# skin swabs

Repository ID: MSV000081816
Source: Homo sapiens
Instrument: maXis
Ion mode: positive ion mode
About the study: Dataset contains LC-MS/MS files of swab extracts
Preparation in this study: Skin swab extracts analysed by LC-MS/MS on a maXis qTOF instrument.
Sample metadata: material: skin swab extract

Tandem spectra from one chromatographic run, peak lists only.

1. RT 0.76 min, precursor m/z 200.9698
strong (>30%): 158.9590 159.9674 182.9571 177.9758 176.9675
medium (5-30%): 135.9392 180.8889 130.0051 114.9468 160.9569 146.9615 178.9686 156.9811

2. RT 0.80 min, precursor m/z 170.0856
strong (>30%): 165.0526
medium (5-30%): 158.0892 98.0578 156.0498 113.0664 157.0881 107.0471 159.0916 86.9535 135.0438 165.1171 105.0361 166.0688 170.0869

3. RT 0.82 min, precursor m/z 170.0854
strong (>30%): 165.0529
medium (5-30%): 166.0543 116.0667
weak (<5%): 130.0948 137.0560 158.0945

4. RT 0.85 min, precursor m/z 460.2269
strong (>30%): 255.0939 228.1208
medium (5-30%): 228.0920 148.0581 369.0294 229.1039 255.1324 175.1169 340.1751 327.9983 444.1415 226.0977
weak (<5%): 339.1642 266.7137 458.2087 348.1974

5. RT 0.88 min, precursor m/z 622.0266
strong (>30%): 622.0289
medium (5-30%): 455.9875 207.9166 349.9617 477.9684 329.9520 478.0175 274.9507 539.9800 255.8710 238.9314 250.9154 417.0265 227.9202 416.1339
weak (<5%): 294.9977 458.9889 289.9423 540.0136 290.9333 244.0054 275.7714 464.8549 273.9162 274.9287 391.9715 269.9793 393.9836 413.9788 415.9695 386.9830

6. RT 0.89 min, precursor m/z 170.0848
strong (>30%): 165.0528
medium (5-30%): 166.0581
weak (<5%): 130.0972

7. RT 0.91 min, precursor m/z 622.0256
strong (>30%): 622.0308
medium (5-30%): 267.9371 413.9825 351.9615 416.9828 214.9258 478.0047 247.9386 252.9872 289.9499 457.9724 227.9546 455.9945 528.3105 270.0063
weak (<5%): 225.9272 226.9172 373.9676 331.9526 619.3627 435.3666 415.9696 556.1141 291.9415 332.9550 328.9435 349.9741 248.9776 443.2175 250.9135 255.0851 415.4605

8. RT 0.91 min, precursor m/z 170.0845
strong (>30%): 165.0546
medium (5-30%): 159.1053 158.0925 138.0541 158.1119

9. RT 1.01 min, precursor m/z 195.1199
strong (>30%): 195.1198 177.0513 177.0028
medium (5-30%): 153.0585 158.9653

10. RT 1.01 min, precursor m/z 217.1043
strong (>30%): 217.1048
medium (5-30%): 165.0520 194.9373 211.0475

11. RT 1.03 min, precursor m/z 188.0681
strong (>30%): 188.0678
medium (5-30%): 146.0603 142.0313 170.0584 169.0865 100.9319 163.9328 171.0608 181.9746

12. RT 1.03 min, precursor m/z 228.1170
strong (>30%): 228.1193 183.1116 211.1083 84.0437
medium (5-30%): 183.2226 193.1140 146.0751 118.0850 186.9569 137.1070 211.0740 116.0737 191.1762 165.0508

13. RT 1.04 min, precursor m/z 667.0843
strong (>30%): 622.0249 623.0380
medium (5-30%): 175.1165 339.1612 478.0091 297.9585 331.9584 556.0665 294.9353 393.9671 480.8602 475.0981 391.9755 624.0358 208.9622 374.0686 510.9754 538.9781 129.0477 565.7637 369.0027 472.0199 455.9915
weak (<5%): 324.9478

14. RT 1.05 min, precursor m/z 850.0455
strong (>30%): 808.0038 675.9725
medium (5-30%): 809.0045 339.1638 662.7929 543.9829 628.3613 248.9081 522.1644 753.1352 485.1542 708.9460 316.8086 624.1523 652.9689 310.8694 679.4622 513.0461 716.9600 297.9361 337.9366 832.1782 319.9313 764.1270 472.0277 722.8557 446.1677 720.8306 810.5647
weak (<5%): 743.1947

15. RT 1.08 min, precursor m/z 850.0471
strong (>30%): 807.9961
medium (5-30%): 256.1261 415.0526 647.8809 327.9912 572.0493 564.0059 809.0571 563.9514 543.9738 236.9555 359.9209 458.8840 809.0051 471.9646 688.9356 487.1778 740.0103 693.9965

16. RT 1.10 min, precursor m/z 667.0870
strong (>30%): 622.0266
medium (5-30%): 175.1143 623.0194 579.0308 628.8940 535.9975 512.8675 339.1617 155.0428 558.0124 396.9633 214.0797 610.0215 338.9630 472.1953 341.1733 459.1035 274.9340 377.1319 539.9857 413.9700 475.9883 453.1530 329.9501
weak (<5%): 314.0192

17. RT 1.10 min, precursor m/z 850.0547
strong (>30%): 807.9961 850.0510 675.9871
medium (5-30%): 175.1218 515.9728 672.1540 683.5955 246.9175 757.0527 384.9103 339.1773 207.1422 236.9557 790.0004 249.0629 808.9982 444.1338 471.9417 808.1127 309.9736 808.9648 635.9686 526.7206 501.0049 598.9894 676.9843 294.9615 413.0648
weak (<5%): 543.9584

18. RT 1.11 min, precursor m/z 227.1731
strong (>30%): 227.1748
medium (5-30%): 183.1131 211.1047 143.9955 184.9282 187.9613 186.9532 184.0929 190.0414 209.1627
weak (<5%): 181.1161

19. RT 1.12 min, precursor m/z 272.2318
strong (>30%): 227.1733
medium (5-30%): 209.1556 183.1508 95.0830 255.1730 225.0221 209.0722 228.1778

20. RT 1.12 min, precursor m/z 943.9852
strong (>30%): 943.9960 228.1166
medium (5-30%): 206.1383 415.0696 354.9945 340.1651 693.9847 299.1070 753.8030 921.9836 642.8646 742.8210
weak (<5%): 704.0156

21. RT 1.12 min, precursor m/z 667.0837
strong (>30%): 622.0274
medium (5-30%): 623.0374 349.9684 341.1806 424.1756 267.9495 664.6983 351.9553 434.9771 622.1667 632.9481 113.9845 455.2145 582.0071 248.9166 403.0512 375.9875 540.0193 175.1148 115.8859
weak (<5%): 601.0317

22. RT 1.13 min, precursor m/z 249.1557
strong (>30%): 249.1541 206.1400 80.9471 118.0906 165.9277 204.1223 223.0990 231.9693
medium (5-30%): 173.1555 174.1035

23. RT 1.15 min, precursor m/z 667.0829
strong (>30%): 622.0317
medium (5-30%): 623.0298 448.8429 540.0142 406.9887 477.9826 167.9956 567.1754 622.2031 415.0676 232.9825 483.9850 256.1124 404.2063 243.1366 336.8063 522.9429 465.0783 354.0203
weak (<5%): 558.0080

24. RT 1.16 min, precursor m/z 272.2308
strong (>30%): 227.1731
medium (5-30%): 228.1717 217.1954 209.1558 219.1164 209.1336 159.0957 234.9577 143.9795

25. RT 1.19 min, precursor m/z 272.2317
strong (>30%): 227.1728
medium (5-30%): 209.1661 255.2576 230.9935 237.2220 244.0176 237.0895 142.0147 171.0056 128.9468 227.1388

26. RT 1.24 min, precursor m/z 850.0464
strong (>30%): 807.9957 228.1205
medium (5-30%): 809.0261 563.9814 715.1110 228.9074 578.6859 646.0876 229.2137 614.0309 416.0714 809.9830 339.1641 543.9539 266.9239 340.1601 550.0450 361.0726 525.8973 675.9794 302.8306 175.1132 584.9797 843.9832

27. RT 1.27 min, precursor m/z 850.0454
strong (>30%): 808.0004 850.0529 808.9984
medium (5-30%): 328.9774 477.8872 412.9239 245.9339 675.9594 492.9638 730.0656 228.1324 687.1511 381.9445 371.9614 411.9392 635.9733 547.0425 290.9252 543.9526 417.1060 786.0628 807.3359 807.9121 451.9461 656.8393 627.9888 772.9517 808.1223 644.9058 655.9586 736.0399

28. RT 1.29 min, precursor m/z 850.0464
strong (>30%): 807.9962 339.1664
medium (5-30%): 561.9726 809.0153 388.9194 675.9575 308.1271 414.7126 678.9739 401.9828 675.9888 687.1355 319.9294 451.9513 670.2034 808.8180 809.9991 575.0491 673.9998 465.1404 359.9556 480.1050 479.0605
weak (<5%): 656.9871

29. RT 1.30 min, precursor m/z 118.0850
strong (>30%): 118.0845
medium (5-30%): 102.0512

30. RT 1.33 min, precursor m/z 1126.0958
strong (>30%): 205.0969 922.0034 188.0671
medium (5-30%): 206.0915 208.0939 923.0351 175.1140 508.0640 476.1422 1096.9459 924.0194 406.0174 923.2180 159.0903 705.0319 272.0844 415.0606 339.1615 746.8385 802.1207 807.9847 935.9309 943.9583 784.1500

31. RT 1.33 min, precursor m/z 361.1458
strong (>30%): 197.0989 179.0858 361.1500
medium (5-30%): 129.0153 163.0649 198.1087 226.1226 337.0182 337.9355 344.0414 232.0948 244.8899 199.8669

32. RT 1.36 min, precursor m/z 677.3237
strong (>30%): 339.1617 175.1169
medium (5-30%): 249.0650 340.1621 324.0442 508.9186 226.0959 280.1149 603.0344 457.1293 341.1816 423.0074 579.9117 601.0431
weak (<5%): 672.0328

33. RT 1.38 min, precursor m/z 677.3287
strong (>30%): 175.1165 339.1625
medium (5-30%): 340.1577 339.2467 158.0953 213.0654 329.0484 176.1178 611.0236 601.0521 669.9706 653.8808 442.9702 541.0298 241.9718
weak (<5%): 508.5905

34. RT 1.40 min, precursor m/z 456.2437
strong (>30%): 175.1170 249.1622 339.1670 116.0685 228.0866
medium (5-30%): 341.1720 183.1166 227.1206 165.0508 228.1281 118.0727 361.1522 413.0765 398.8205 340.2798

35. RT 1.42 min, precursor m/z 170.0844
strong (>30%): 165.0533
medium (5-30%): 166.0559 130.0942 158.0910

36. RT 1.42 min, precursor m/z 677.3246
strong (>30%): 339.1634 175.1155
medium (5-30%): 340.1722 415.0662 657.0174
weak (<5%): 468.9377 176.1185 470.0016

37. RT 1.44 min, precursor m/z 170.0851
strong (>30%): 165.0527
medium (5-30%): 166.0577 158.0902
weak (<5%): 135.0403

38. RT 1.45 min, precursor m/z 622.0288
strong (>30%): 622.0297
medium (5-30%): 540.0077 175.1199 479.0459 290.9341 333.9239 477.9958 247.9317
weak (<5%): 413.9718 223.9284 170.9637 540.0578 377.1024 268.0172 373.9511 186.9608 481.8943 494.9941 227.9195 478.9998 416.9606 393.9646 455.9804 478.9846 415.0049 248.9774 267.9465 456.9835 310.0054 288.1013 290.3460

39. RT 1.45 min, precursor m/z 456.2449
strong (>30%): 175.1190 339.1613 249.1542 118.0823 456.2422 119.0884
medium (5-30%): 292.1938 250.1616 407.9828 405.0973 116.0711 396.0842 339.3735 340.6562
weak (<5%): 177.1402

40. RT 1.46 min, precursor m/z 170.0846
strong (>30%): 165.0527
medium (5-30%): 116.0694 166.0554
